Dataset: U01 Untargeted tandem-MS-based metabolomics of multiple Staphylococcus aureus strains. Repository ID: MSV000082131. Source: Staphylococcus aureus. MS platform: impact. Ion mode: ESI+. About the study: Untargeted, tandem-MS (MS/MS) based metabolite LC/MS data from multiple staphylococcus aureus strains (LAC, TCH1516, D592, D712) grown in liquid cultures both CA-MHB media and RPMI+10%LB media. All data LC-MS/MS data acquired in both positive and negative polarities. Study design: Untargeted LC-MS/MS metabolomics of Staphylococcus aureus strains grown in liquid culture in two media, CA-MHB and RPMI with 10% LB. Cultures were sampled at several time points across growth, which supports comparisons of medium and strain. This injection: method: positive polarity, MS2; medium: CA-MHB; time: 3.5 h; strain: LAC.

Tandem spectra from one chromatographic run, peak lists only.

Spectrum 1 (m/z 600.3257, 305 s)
ProductMz & I \\
365.216 & 47 \\
337.224 & 100 \\
329.181 & 77 \\
245.126 & 51 \\
235.143 & 48 \\
232.127 & 43 \\
217.133 & 53 \\
212.103 & 53 \\
155.082 & 38 \\
136.075 & 47 \\

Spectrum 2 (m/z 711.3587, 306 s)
ProductMz & I \\
428.214 & 88 \\
331.160 & 41 \\
323.170 & 34 \\
309.160 & 36 \\
245.111 & 100 \\
244.132 & 32 \\
229.154 & 58 \\
226.121 & 24 \\
215.139 & 25 \\
212.136 & 23 \\

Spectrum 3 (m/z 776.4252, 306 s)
ProductMz & I \\
725.417 & 20 \\
584.328 & 11 \\
583.322 & 34 \\
455.264 & 12 \\
331.160 & 12 \\
296.196 & 14 \\
246.116 & 12 \\
245.112 & 100 \\
230.113 & 20 \\
197.127 & 13 \\

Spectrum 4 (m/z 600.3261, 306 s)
ProductMz & I \\
365.217 & 61 \\
337.222 & 100 \\
329.181 & 98 \\
245.127 & 72 \\
235.141 & 62 \\
217.133 & 99 \\
212.102 & 77 \\
183.147 & 73 \\
155.080 & 76 \\
136.072 & 46 \\

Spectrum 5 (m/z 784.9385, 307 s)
ProductMz & I \\
725.419 & 24 \\
707.408 & 11 \\
584.325 & 11 \\
583.325 & 26 \\
331.159 & 13 \\
296.194 & 13 \\
246.116 & 11 \\
245.112 & 100 \\
230.112 & 26 \\
197.126 & 12 \\

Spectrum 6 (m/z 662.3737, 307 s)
ProductMz & I \\
584.326 & 8 \\
583.324 & 19 \\
496.311 & 17 \\
455.265 & 12 \\
397.243 & 20 \\
342.182 & 13 \\
298.175 & 16 \\
246.116 & 14 \\
245.112 & 100 \\
230.113 & 7 \\

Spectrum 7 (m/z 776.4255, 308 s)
ProductMz & I \\
725.421 & 20 \\
707.411 & 13 \\
584.332 & 12 \\
583.326 & 32 \\
331.161 & 12 \\
296.197 & 14 \\
246.116 & 15 \\
245.113 & 100 \\
230.114 & 20 \\
197.127 & 11 \\

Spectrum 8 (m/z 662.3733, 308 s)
ProductMz & I \\
584.329 & 8 \\
583.323 & 18 \\
496.314 & 21 \\
455.266 & 13 \\
397.243 & 22 \\
342.183 & 9 \\
298.175 & 17 \\
246.116 & 11 \\
245.113 & 100 \\
229.154 & 8 \\

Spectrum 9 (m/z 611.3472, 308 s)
ProductMz & I \\
583.321 & 24 \\
455.266 & 21 \\
395.261 & 14 \\
342.182 & 28 \\
296.194 & 31 \\
246.117 & 13 \\
245.113 & 100 \\
217.132 & 13 \\
197.127 & 36 \\
169.133 & 16 \\

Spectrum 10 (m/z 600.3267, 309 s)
ProductMz & I \\
365.217 & 50 \\
337.223 & 100 \\
329.180 & 84 \\
263.138 & 48 \\
245.131 & 38 \\
245.114 & 37 \\
217.133 & 51 \\
212.101 & 50 \\
183.147 & 56 \\
136.073 & 47 \\

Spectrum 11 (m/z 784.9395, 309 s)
ProductMz & I \\
725.416 & 23 \\
583.326 & 27 \\
455.262 & 15 \\
331.161 & 16 \\
296.193 & 16 \\
245.112 & 100 \\
230.112 & 31 \\
229.154 & 19 \\
211.144 & 18 \\
197.128 & 16 \\

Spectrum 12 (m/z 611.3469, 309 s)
ProductMz & I \\
583.322 & 38 \\
455.265 & 27 \\
395.264 & 21 \\
342.179 & 41 \\
296.197 & 32 \\
245.113 & 100 \\
227.100 & 17 \\
197.126 & 53 \\
169.131 & 28 \\
120.079 & 22 \\

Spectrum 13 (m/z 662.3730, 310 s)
ProductMz & I \\
583.321 & 25 \\
496.310 & 25 \\
397.243 & 28 \\
342.180 & 12 \\
298.173 & 15 \\
246.116 & 13 \\
245.112 & 100 \\
244.128 & 12 \\
229.153 & 20 \\
199.107 & 14 \\

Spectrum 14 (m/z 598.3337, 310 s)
ProductMz & I \\
365.217 & 57 \\
337.225 & 48 \\
329.178 & 100 \\
263.137 & 51 \\
245.114 & 90 \\
235.145 & 40 \\
217.132 & 45 \\
212.102 & 46 \\
183.148 & 62 \\
136.076 & 55 \\

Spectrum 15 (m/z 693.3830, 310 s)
ProductMz & I \\
693.392 & 100 \\
263.138 & 37 \\
245.111 & 29 \\
244.126 & 32 \\
230.114 & 28 \\
229.152 & 84 \\
226.117 & 25 \\
217.129 & 28 \\
211.143 & 22 \\
183.147 & 25 \\

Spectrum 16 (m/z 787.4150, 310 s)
ProductMz & I \\
725.420 & 18 \\
583.326 & 32 \\
474.273 & 18 \\
473.274 & 100 \\
331.161 & 16 \\
245.112 & 58 \\
230.111 & 37 \\
229.155 & 32 \\
211.142 & 16 \\
169.132 & 16 \\

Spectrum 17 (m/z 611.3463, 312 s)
ProductMz & I \\
583.319 & 30 \\
455.266 & 28 \\
263.140 & 19 \\
245.112 & 100 \\
229.151 & 32 \\
227.101 & 19 \\
217.135 & 27 \\
197.128 & 33 \\
183.145 & 18 \\
120.079 & 20 \\

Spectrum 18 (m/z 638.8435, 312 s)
ProductMz & I \\
244.128 & 18 \\
229.153 & 100 \\
229.119 & 17 \\
227.104 & 21 \\
226.114 & 15 \\
211.143 & 14 \\
203.099 & 20 \\
183.147 & 14 \\
155.082 & 17 \\
136.073 & 15 \\

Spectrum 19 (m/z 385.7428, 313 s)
ProductMz & I \\
298.210 & 20 \\
296.196 & 22 \\
217.133 & 27 \\
200.147 & 13 \\
199.143 & 100 \\
197.127 & 21 \\
195.113 & 18 \\
171.148 & 74 \\
169.131 & 22 \\
120.079 & 74 \\

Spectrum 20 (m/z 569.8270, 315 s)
ProductMz & I \\
456.261 & 27 \\
427.270 & 27 \\
342.180 & 64 \\
245.120 & 100 \\
229.151 & 39 \\
217.130 & 37 \\
199.104 & 30 \\
185.163 & 41 \\
126.050 & 28 \\
120.078 & 48 \\

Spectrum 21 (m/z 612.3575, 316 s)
ProductMz & I \\
583.323 & 67 \\
455.264 & 40 \\
344.180 & 67 \\
342.179 & 41 \\
245.125 & 25 \\
229.117 & 27 \\
227.102 & 62 \\
199.143 & 100 \\
199.106 & 35 \\
171.148 & 53 \\

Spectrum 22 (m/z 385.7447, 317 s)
ProductMz & I \\
342.179 & 14 \\
298.212 & 19 \\
280.200 & 20 \\
217.132 & 19 \\
199.143 & 100 \\
197.128 & 30 \\
171.148 & 61 \\
169.131 & 20 \\
120.079 & 72 \\
98.056 & 15 \\

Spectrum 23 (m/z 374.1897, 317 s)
ProductMz & I \\
233.127 & 29 \\
231.113 & 27 \\
186.086 & 21 \\
183.147 & 16 \\
137.083 & 18 \\
136.074 & 43 \\
120.078 & 46 \\
119.046 & 14 \\
116.068 & 100 \\
86.095 & 14 \\

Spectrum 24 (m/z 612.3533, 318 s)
ProductMz & I \\
583.321 & 56 \\
455.264 & 34 \\
344.181 & 67 \\
342.179 & 47 \\
245.127 & 31 \\
227.100 & 50 \\
217.132 & 29 \\
199.141 & 100 \\
199.106 & 41 \\
171.148 & 77 \\

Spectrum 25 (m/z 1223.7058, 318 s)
ProductMz & I \\
1223.702 & 100 \\
928.498 & 15 \\
927.505 & 45 \\
926.500 & 92 \\
881.531 & 32 \\
880.528 & 57 \\
752.475 & 18 \\
583.323 & 39 \\
344.180 & 14 \\
342.179 & 13 \\

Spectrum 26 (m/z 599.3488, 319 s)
ProductMz & I \\
474.278 & 31 \\
473.274 & 100 \\
376.222 & 34 \\
296.196 & 34 \\
279.170 & 21 \\
245.127 & 23 \\
230.111 & 40 \\
217.133 & 31 \\
197.126 & 35 \\
169.131 & 18 \\

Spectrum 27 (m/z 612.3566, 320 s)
ProductMz & I \\
583.320 & 79 \\
455.265 & 54 \\
344.182 & 68 \\
342.183 & 50 \\
245.128 & 54 \\
230.112 & 68 \\
227.101 & 64 \\
199.143 & 100 \\
199.107 & 62 \\
171.147 & 61 \\

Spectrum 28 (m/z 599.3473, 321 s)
ProductMz & I \\
474.280 & 24 \\
473.273 & 100 \\
376.221 & 43 \\
296.196 & 38 \\
245.126 & 25 \\
230.111 & 48 \\
217.131 & 36 \\
197.127 & 51 \\
169.131 & 32 \\
120.079 & 23 \\

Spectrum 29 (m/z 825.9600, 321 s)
ProductMz & I \\
725.419 & 43 \\
707.408 & 23 \\
584.327 & 20 \\
583.325 & 51 \\
344.180 & 100 \\
331.161 & 19 \\
296.196 & 23 \\
230.113 & 31 \\
227.101 & 43 \\
199.107 & 22 \\

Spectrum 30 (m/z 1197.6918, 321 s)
ProductMz & I \\
1197.689 & 30 \\
742.375 & 5 \\
726.422 & 13 \\
725.417 & 26 \\
707.408 & 10 \\
626.349 & 9 \\
572.345 & 7 \\
474.277 & 26 \\
473.275 & 100 \\
430.232 & 5 \\

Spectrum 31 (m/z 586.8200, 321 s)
ProductMz & I \\
584.325 & 64 \\
583.321 & 100 \\
472.291 & 38 \\
455.265 & 52 \\
245.117 & 47 \\
227.105 & 41 \\
217.132 & 37 \\
183.148 & 39 \\
171.145 & 37 \\
120.079 & 59 \\

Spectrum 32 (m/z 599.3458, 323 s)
ProductMz & I \\
474.276 & 30 \\
473.276 & 100 \\
376.221 & 37 \\
296.194 & 41 \\
247.118 & 29 \\
245.130 & 43 \\
230.112 & 56 \\
229.153 & 63 \\
217.131 & 66 \\
197.127 & 52 \\

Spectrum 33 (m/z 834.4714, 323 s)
ProductMz & I \\
726.423 & 16 \\
725.417 & 28 \\
707.407 & 22 \\
583.323 & 44 \\
345.184 & 17 \\
344.181 & 100 \\
331.158 & 26 \\
296.196 & 24 \\
230.112 & 42 \\
227.102 & 39 \\

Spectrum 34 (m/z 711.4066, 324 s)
ProductMz & I \\
583.323 & 39 \\
496.312 & 33 \\
455.264 & 22 \\
397.244 & 37 \\
344.180 & 100 \\
342.181 & 23 \\
298.174 & 26 \\
229.117 & 25 \\
227.101 & 61 \\
199.106 & 50 \\

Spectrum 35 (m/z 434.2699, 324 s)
ProductMz & I \\
395.265 & 50 \\
393.251 & 17 \\
367.270 & 13 \\
297.198 & 15 \\
296.197 & 88 \\
294.181 & 14 \\
199.074 & 17 \\
197.128 & 100 \\
169.132 & 40 \\
120.080 & 13 \\

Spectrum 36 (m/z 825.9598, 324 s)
ProductMz & I \\
725.419 & 39 \\
707.409 & 18 \\
583.322 & 50 \\
344.180 & 100 \\
331.161 & 20 \\
296.196 & 21 \\
230.113 & 35 \\
227.102 & 34 \\
199.106 & 21 \\
197.127 & 17 \\

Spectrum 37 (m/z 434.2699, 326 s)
ProductMz & I \\
395.264 & 36 \\
393.250 & 18 \\
367.270 & 12 \\
297.200 & 14 \\
296.195 & 77 \\
198.130 & 13 \\
197.127 & 100 \\
184.137 & 12 \\
169.133 & 55 \\
120.078 & 13 \\

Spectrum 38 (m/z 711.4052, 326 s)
ProductMz & I \\
583.326 & 35 \\
496.311 & 28 \\
455.265 & 18 \\
397.243 & 32 \\
345.183 & 19 \\
344.182 & 100 \\
298.175 & 25 \\
229.117 & 20 \\
227.102 & 51 \\
199.108 & 40 \\

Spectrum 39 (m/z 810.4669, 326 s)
ProductMz & I \\
638.356 & 5 \\
537.307 & 3 \\
459.258 & 4 \\
361.193 & 23 \\
360.190 & 100 \\
308.195 & 3 \\
264.141 & 5 \\
263.138 & 40 \\
244.127 & 5 \\
200.137 & 7 \\

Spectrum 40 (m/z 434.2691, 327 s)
ProductMz & I \\
395.264 & 55 \\
393.250 & 20 \\
367.269 & 14 \\
296.195 & 100 \\
199.075 & 14 \\
198.131 & 16 \\
197.127 & 79 \\
169.131 & 57 \\
126.052 & 16 \\
120.078 & 20 \\

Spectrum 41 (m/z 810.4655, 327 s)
ProductMz & I \\
791.442 & 4 \\
638.347 & 6 \\
440.254 & 4 \\
361.194 & 25 \\
360.192 & 100 \\
264.142 & 7 \\
263.139 & 41 \\
244.128 & 14 \\
200.140 & 6 \\
197.126 & 4 \\

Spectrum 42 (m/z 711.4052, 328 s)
ProductMz & I \\
583.324 & 39 \\
496.311 & 31 \\
397.242 & 35 \\
345.182 & 16 \\
344.180 & 100 \\
298.179 & 26 \\
229.154 & 24 \\
229.118 & 15 \\
227.102 & 69 \\
199.108 & 33 \\

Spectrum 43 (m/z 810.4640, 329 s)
ProductMz & I \\
791.451 & 6 \\
638.351 & 9 \\
409.246 & 6 \\
361.194 & 24 \\
360.191 & 100 \\
264.140 & 8 \\
263.137 & 43 \\
244.127 & 19 \\
228.133 & 6 \\
200.139 & 7 \\

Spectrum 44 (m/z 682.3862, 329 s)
ProductMz & I \\
473.279 & 17 \\
453.248 & 25 \\
361.195 & 19 \\
360.190 & 100 \\
340.160 & 29 \\
296.196 & 18 \\
263.138 & 64 \\
226.120 & 21 \\
197.127 & 18 \\
173.129 & 17 \\

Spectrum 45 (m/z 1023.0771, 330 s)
ProductMz & I \\
654.364 & 4 \\
653.362 & 12 \\
636.343 & 3 \\
459.256 & 4 \\
453.245 & 4 \\
362.195 & 3 \\
361.193 & 22 \\
360.190 & 100 \\
340.158 & 3 \\
263.138 & 14 \\

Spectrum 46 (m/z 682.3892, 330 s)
ProductMz & I \\
473.272 & 34 \\
453.244 & 24 \\
361.194 & 26 \\
360.190 & 100 \\
340.161 & 36 \\
264.140 & 17 \\
263.137 & 83 \\
229.154 & 22 \\
226.116 & 19 \\
197.126 & 18 \\

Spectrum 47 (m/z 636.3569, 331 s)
ProductMz & I \\
584.327 & 25 \\
583.323 & 100 \\
455.261 & 38 \\
342.179 & 36 \\
245.127 & 25 \\
227.100 & 56 \\
199.105 & 29 \\
171.146 & 27 \\
166.083 & 48 \\
120.078 & 30 \\

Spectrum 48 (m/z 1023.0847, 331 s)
ProductMz & I \\
654.364 & 4 \\
653.361 & 11 \\
638.350 & 5 \\
636.334 & 3 \\
453.241 & 5 \\
362.194 & 3 \\
361.192 & 23 \\
360.189 & 100 \\
340.160 & 4 \\
263.137 & 17 \\

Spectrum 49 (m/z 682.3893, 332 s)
ProductMz & I \\
474.276 & 33 \\
473.274 & 96 \\
453.241 & 33 \\
361.194 & 34 \\
360.191 & 100 \\
340.158 & 30 \\
263.137 & 78 \\
245.127 & 23 \\
226.116 & 25 \\
197.127 & 25 \\

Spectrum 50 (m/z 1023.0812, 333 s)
ProductMz & I \\
933.541 & 3 \\
654.361 & 5 \\
653.361 & 12 \\
638.350 & 4 \\
635.344 & 4 \\
453.245 & 7 \\
361.194 & 22 \\
360.190 & 100 \\
264.138 & 3 \\
263.136 & 14 \\

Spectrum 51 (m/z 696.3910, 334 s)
ProductMz & I \\
638.348 & 13 \\
584.324 & 13 \\
583.321 & 29 \\
473.274 & 17 \\
455.264 & 14 \\
376.222 & 12 \\
342.178 & 18 \\
245.112 & 100 \\
228.134 & 16 \\
200.138 & 54 \\

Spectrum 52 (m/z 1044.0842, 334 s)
ProductMz & I \\
1032.609 & 9 \\
865.474 & 6 \\
828.432 & 21 \\
827.425 & 41 \\
584.323 & 11 \\
583.321 & 31 \\
455.263 & 8 \\
342.180 & 6 \\
246.115 & 11 \\
245.111 & 100 \\

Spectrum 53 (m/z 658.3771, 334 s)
ProductMz & I \\
583.323 & 35 \\
555.326 & 11 \\
455.265 & 23 \\
427.268 & 14 \\
342.177 & 26 \\
245.112 & 100 \\
217.132 & 22 \\
211.143 & 14 \\
195.111 & 11 \\
120.079 & 18 \\

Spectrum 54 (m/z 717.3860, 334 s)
ProductMz & I \\
584.318 & 29 \\
583.318 & 66 \\
455.259 & 32 \\
409.207 & 57 \\
381.211 & 37 \\
326.209 & 32 \\
245.112 & 100 \\
229.153 & 47 \\
217.134 & 20 \\
169.131 & 27 \\

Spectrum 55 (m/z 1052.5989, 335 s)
ProductMz & I \\
941.507 & 13 \\
941.007 & 14 \\
828.432 & 17 \\
827.428 & 40 \\
584.324 & 9 \\
583.321 & 27 \\
455.264 & 9 \\
373.169 & 8 \\
246.114 & 10 \\
245.111 & 100 \\

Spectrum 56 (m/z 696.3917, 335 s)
ProductMz & I \\
638.353 & 14 \\
584.327 & 12 \\
583.323 & 30 \\
455.267 & 20 \\
342.178 & 19 \\
246.114 & 11 \\
245.113 & 100 \\
228.134 & 11 \\
217.132 & 13 \\
200.138 & 51 \\

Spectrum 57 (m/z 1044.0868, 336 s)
ProductMz & I \\
1032.612 & 6 \\
828.433 & 19 \\
827.429 & 38 \\
584.326 & 11 \\
583.324 & 30 \\
455.265 & 8 \\
355.160 & 7 \\
342.180 & 7 \\
246.115 & 12 \\
245.112 & 100 \\

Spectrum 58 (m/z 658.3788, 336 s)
ProductMz & I \\
584.327 & 20 \\
583.320 & 34 \\
455.266 & 15 \\
427.268 & 15 \\
342.182 & 30 \\
308.194 & 16 \\
245.113 & 100 \\
217.132 & 15 \\
211.142 & 18 \\
120.078 & 16 \\

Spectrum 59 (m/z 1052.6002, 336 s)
ProductMz & I \\
941.511 & 12 \\
941.007 & 15 \\
828.431 & 20 \\
827.428 & 37 \\
584.324 & 12 \\
583.323 & 25 \\
342.180 & 10 \\
246.114 & 11 \\
245.111 & 100 \\
200.138 & 9 \\

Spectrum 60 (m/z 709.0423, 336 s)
ProductMz & I \\
633.669 & 26 \\
633.329 & 43 \\
632.996 & 36 \\
245.113 & 31 \\
229.155 & 14 \\
228.134 & 17 \\
211.142 & 15 \\
200.138 & 100 \\
183.148 & 22 \\
183.111 & 18 \\

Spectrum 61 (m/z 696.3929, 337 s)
ProductMz & I \\
638.349 & 14 \\
584.326 & 12 \\
583.324 & 28 \\
455.264 & 17 \\
342.181 & 22 \\
246.116 & 12 \\
245.113 & 100 \\
228.133 & 12 \\
200.138 & 49 \\
120.079 & 10 \\

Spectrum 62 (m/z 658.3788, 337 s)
ProductMz & I \\
638.350 & 14 \\
584.328 & 17 \\
583.330 & 46 \\
455.263 & 24 \\
427.269 & 16 \\
342.179 & 28 \\
245.115 & 100 \\
217.134 & 18 \\
211.144 & 18 \\
120.079 & 17 \\

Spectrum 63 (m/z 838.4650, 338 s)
ProductMz & I \\
827.430 & 13 \\
822.418 & 20 \\
821.416 & 34 \\
653.360 & 15 \\
584.327 & 11 \\
583.323 & 33 \\
455.264 & 13 \\
453.244 & 16 \\
340.160 & 14 \\
245.112 & 100 \\

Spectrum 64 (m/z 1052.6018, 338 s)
ProductMz & I \\
941.510 & 17 \\
941.010 & 15 \\
828.432 & 23 \\
827.428 & 38 \\
584.325 & 12 \\
583.322 & 33 \\
455.265 & 7 \\
373.171 & 10 \\
246.116 & 14 \\
245.111 & 100 \\

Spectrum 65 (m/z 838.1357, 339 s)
ProductMz & I \\
827.428 & 15 \\
822.422 & 10 \\
821.421 & 29 \\
653.360 & 14 \\
583.323 & 33 \\
455.264 & 15 \\
453.244 & 16 \\
342.180 & 15 \\
340.161 & 17 \\
245.112 & 100 \\

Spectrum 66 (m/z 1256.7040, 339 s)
ProductMz & I \\
829.439 & 16 \\
828.434 & 51 \\
827.429 & 100 \\
654.362 & 15 \\
653.360 & 51 \\
635.353 & 14 \\
584.326 & 22 \\
583.322 & 51 \\
455.265 & 14 \\
245.112 & 75 \\

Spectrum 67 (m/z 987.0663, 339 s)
ProductMz & I \\
828.437 & 9 \\
827.436 & 25 \\
751.436 & 7 \\
584.325 & 13 \\
583.326 & 29 \\
455.265 & 10 \\
355.162 & 7 \\
342.179 & 8 \\
246.117 & 11 \\
245.112 & 100 \\

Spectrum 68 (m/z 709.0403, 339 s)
ProductMz & I \\
633.671 & 44 \\
633.332 & 59 \\
633.002 & 60 \\
454.224 & 39 \\
245.114 & 32 \\
229.152 & 28 \\
228.130 & 31 \\
200.139 & 100 \\
183.147 & 36 \\
183.111 & 26 \\

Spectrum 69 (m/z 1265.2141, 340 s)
ProductMz & I \\
829.432 & 14 \\
828.434 & 43 \\
827.432 & 100 \\
654.364 & 19 \\
653.366 & 53 \\
635.349 & 17 \\
584.332 & 15 \\
583.323 & 49 \\
453.245 & 22 \\
245.113 & 91 \\

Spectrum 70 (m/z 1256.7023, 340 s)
ProductMz & I \\
1032.623 & 12 \\
829.437 & 16 \\
828.434 & 49 \\
827.432 & 100 \\
654.366 & 14 \\
653.362 & 53 \\
584.328 & 20 \\
583.325 & 58 \\
455.262 & 13 \\
245.112 & 94 \\

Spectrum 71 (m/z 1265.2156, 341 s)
ProductMz & I \\
828.427 & 48 \\
827.428 & 100 \\
654.365 & 21 \\
653.359 & 54 \\
584.330 & 20 \\
583.324 & 45 \\
455.261 & 16 \\
453.245 & 15 \\
340.158 & 14 \\
245.112 & 75 \\

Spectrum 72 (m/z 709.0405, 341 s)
ProductMz & I \\
633.672 & 27 \\
633.335 & 49 \\
632.996 & 62 \\
245.113 & 47 \\
229.151 & 36 \\
201.120 & 18 \\
200.138 & 100 \\
183.149 & 32 \\
183.111 & 18 \\
155.114 & 22 \\

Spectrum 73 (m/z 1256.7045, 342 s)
ProductMz & I \\
829.442 & 15 \\
828.431 & 44 \\
827.429 & 100 \\
654.360 & 15 \\
653.360 & 41 \\
584.326 & 20 \\
583.323 & 55 \\
455.267 & 13 \\
355.161 & 13 \\
245.112 & 82 \\

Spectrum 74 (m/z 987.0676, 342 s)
ProductMz & I \\
984.489 & 11 \\
828.433 & 13 \\
827.432 & 27 \\
584.326 & 10 \\
583.324 & 36 \\
472.291 & 9 \\
455.269 & 12 \\
342.181 & 9 \\
246.115 & 13 \\
245.113 & 100 \\

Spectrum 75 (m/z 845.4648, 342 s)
ProductMz & I \\
843.405 & 100 \\
827.430 & 12 \\
653.362 & 14 \\
638.352 & 11 \\
584.328 & 11 \\
583.324 & 25 \\
455.263 & 10 \\
453.246 & 14 \\
340.163 & 14 \\
245.112 & 79 \\

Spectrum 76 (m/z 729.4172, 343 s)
ProductMz & I \\
584.323 & 30 \\
583.324 & 100 \\
344.183 & 85 \\
342.183 & 45 \\
245.122 & 46 \\
229.154 & 34 \\
229.117 & 39 \\
227.102 & 70 \\
200.138 & 87 \\
199.108 & 55 \\

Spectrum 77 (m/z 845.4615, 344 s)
ProductMz & I \\
843.397 & 100 \\
749.426 & 13 \\
653.362 & 16 \\
584.327 & 14 \\
583.323 & 37 \\
455.260 & 14 \\
453.239 & 12 \\
340.161 & 15 \\
245.112 & 77 \\
229.153 & 23 \\

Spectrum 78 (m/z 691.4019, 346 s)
ProductMz & I \\
583.322 & 100 \\
472.290 & 34 \\
455.267 & 55 \\
344.180 & 84 \\
342.180 & 44 \\
245.127 & 67 \\
227.103 & 48 \\
217.133 & 62 \\
211.144 & 33 \\
199.107 & 53 \\

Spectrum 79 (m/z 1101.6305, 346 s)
ProductMz & I \\
991.052 & 10 \\
990.550 & 13 \\
927.503 & 25 \\
926.500 & 47 \\
584.328 & 8 \\
583.323 & 24 \\
472.240 & 10 \\
345.184 & 17 \\
344.180 & 100 \\
227.102 & 20 \\

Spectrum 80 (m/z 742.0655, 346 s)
ProductMz & I \\
666.689 & 27 \\
666.354 & 43 \\
666.020 & 39 \\
583.322 & 12 \\
344.184 & 16 \\
228.133 & 19 \\
200.138 & 100 \\
183.147 & 16 \\
183.113 & 15 \\
155.116 & 15 \\

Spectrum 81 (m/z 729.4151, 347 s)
ProductMz & I \\
638.349 & 29 \\
584.326 & 30 \\
583.323 & 68 \\
455.263 & 35 \\
344.181 & 92 \\
342.180 & 35 \\
228.133 & 23 \\
227.101 & 52 \\
200.138 & 100 \\
199.107 & 37 \\

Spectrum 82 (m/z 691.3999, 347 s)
ProductMz & I \\
584.324 & 41 \\
583.325 & 100 \\
455.263 & 44 \\
344.179 & 84 \\
342.181 & 58 \\
245.127 & 62 \\
227.102 & 74 \\
217.132 & 37 \\
211.143 & 39 \\
183.148 & 38 \\

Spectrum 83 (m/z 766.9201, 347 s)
ProductMz & I \\
584.327 & 27 \\
583.322 & 76 \\
508.274 & 78 \\
409.207 & 100 \\
381.213 & 42 \\
344.180 & 88 \\
342.181 & 24 \\
310.139 & 31 \\
227.102 & 40 \\
169.131 & 38 \\

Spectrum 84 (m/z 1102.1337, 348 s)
ProductMz & I \\
991.047 & 13 \\
990.545 & 13 \\
927.505 & 21 \\
926.498 & 43 \\
584.326 & 7 \\
583.321 & 22 \\
472.237 & 9 \\
345.183 & 15 \\
344.180 & 100 \\
227.101 & 18 \\

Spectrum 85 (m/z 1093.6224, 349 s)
ProductMz & I \\
1032.609 & 8 \\
928.500 & 9 \\
927.500 & 24 \\
926.497 & 45 \\
584.324 & 8 \\
583.323 & 25 \\
472.237 & 7 \\
345.183 & 19 \\
344.180 & 100 \\
227.101 & 21 \\

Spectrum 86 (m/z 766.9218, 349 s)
ProductMz & I \\
583.326 & 68 \\
508.276 & 80 \\
480.282 & 27 \\
455.264 & 25 \\
409.207 & 100 \\
381.212 & 57 \\
344.180 & 95 \\
310.139 & 33 \\
227.102 & 36 \\
169.132 & 39 \\

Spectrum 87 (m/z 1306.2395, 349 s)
ProductMz & I \\
1032.611 & 14 \\
928.508 & 13 \\
927.501 & 45 \\
926.499 & 97 \\
653.361 & 46 \\
583.322 & 35 \\
472.238 & 13 \\
345.182 & 17 \\
344.180 & 100 \\
227.101 & 15 \\

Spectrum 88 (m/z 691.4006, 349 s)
ProductMz & I \\
584.327 & 35 \\
583.322 & 76 \\
455.264 & 39 \\
427.268 & 27 \\
345.184 & 23 \\
344.180 & 100 \\
342.178 & 43 \\
245.124 & 41 \\
227.103 & 60 \\
199.106 & 40 \\

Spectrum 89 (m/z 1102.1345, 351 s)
ProductMz & I \\
991.049 & 12 \\
990.544 & 10 \\
927.500 & 26 \\
926.501 & 40 \\
584.325 & 9 \\
583.324 & 26 \\
473.277 & 9 \\
345.183 & 16 \\
344.181 & 100 \\
227.102 & 20 \\

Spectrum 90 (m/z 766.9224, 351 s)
ProductMz & I \\
584.329 & 43 \\
583.325 & 87 \\
508.272 & 68 \\
455.264 & 34 \\
409.208 & 100 \\
381.211 & 61 \\
344.181 & 98 \\
310.138 & 38 \\
227.102 & 51 \\
169.133 & 34 \\

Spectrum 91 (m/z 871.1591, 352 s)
ProductMz & I \\
653.359 & 26 \\
638.351 & 18 \\
583.325 & 49 \\
473.275 & 22 \\
455.266 & 20 \\
453.245 & 21 \\
344.182 & 100 \\
340.161 & 22 \\
227.102 & 40 \\
199.107 & 21 \\

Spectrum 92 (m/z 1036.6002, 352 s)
ProductMz & I \\
927.497 & 13 \\
926.502 & 32 \\
584.330 & 10 \\
583.325 & 28 \\
455.259 & 9 \\
345.184 & 21 \\
344.180 & 100 \\
229.118 & 9 \\
227.101 & 22 \\
199.106 & 11 \\

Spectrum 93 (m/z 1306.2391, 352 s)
ProductMz & I \\
927.501 & 49 \\
926.499 & 73 \\
654.363 & 15 \\
653.357 & 29 \\
583.322 & 33 \\
472.234 & 15 \\
455.265 & 15 \\
345.184 & 18 \\
344.181 & 100 \\
227.100 & 18 \\

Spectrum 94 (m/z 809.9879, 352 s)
ProductMz & I \\
751.438 & 7 \\
474.277 & 27 \\
473.275 & 100 \\
376.222 & 13 \\
342.181 & 7 \\
308.197 & 6 \\
245.124 & 10 \\
229.154 & 17 \\
217.131 & 9 \\
120.079 & 8 \\

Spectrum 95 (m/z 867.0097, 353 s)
ProductMz & I \\
638.348 & 8 \\
583.323 & 9 \\
474.278 & 28 \\
473.275 & 100 \\
455.264 & 6 \\
376.221 & 12 \\
344.180 & 10 \\
342.179 & 8 \\
279.167 & 7 \\
245.126 & 9 \\

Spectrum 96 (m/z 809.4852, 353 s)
ProductMz & I \\
474.277 & 31 \\
473.275 & 100 \\
376.222 & 18 \\
360.192 & 12 \\
342.180 & 10 \\
279.169 & 7 \\
245.123 & 12 \\
244.128 & 7 \\
229.154 & 11 \\
217.132 & 8 \\

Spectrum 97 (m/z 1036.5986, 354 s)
ProductMz & I \\
927.499 & 16 \\
926.497 & 22 \\
584.328 & 15 \\
583.324 & 31 \\
455.264 & 8 \\
345.183 & 18 \\
344.180 & 100 \\
245.112 & 17 \\
227.101 & 30 \\
199.105 & 9 \\

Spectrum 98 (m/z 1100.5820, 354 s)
ProductMz & I \\
1085.559 & 19 \\
1084.557 & 54 \\
1083.553 & 100 \\
1055.558 & 5 \\
719.339 & 7 \\
609.343 & 6 \\
583.326 & 6 \\
365.218 & 9 \\
344.180 & 15 \\
337.222 & 5 \\

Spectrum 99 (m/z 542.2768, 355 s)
ProductMz & I \\
337.222 & 80 \\
312.153 & 65 \\
261.131 & 56 \\
245.127 & 67 \\
233.133 & 57 \\
217.131 & 93 \\
213.086 & 91 \\
183.148 & 100 \\
155.078 & 77 \\
136.072 & 99 \\

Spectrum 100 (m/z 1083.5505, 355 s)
ProductMz & I \\
1083.550 & 100 \\
1055.560 & 7 \\
839.427 & 7 \\
609.342 & 12 \\
583.320 & 9 \\
474.278 & 6 \\
473.275 & 11 \\
365.218 & 9 \\
344.182 & 7 \\
337.221 & 9 \\
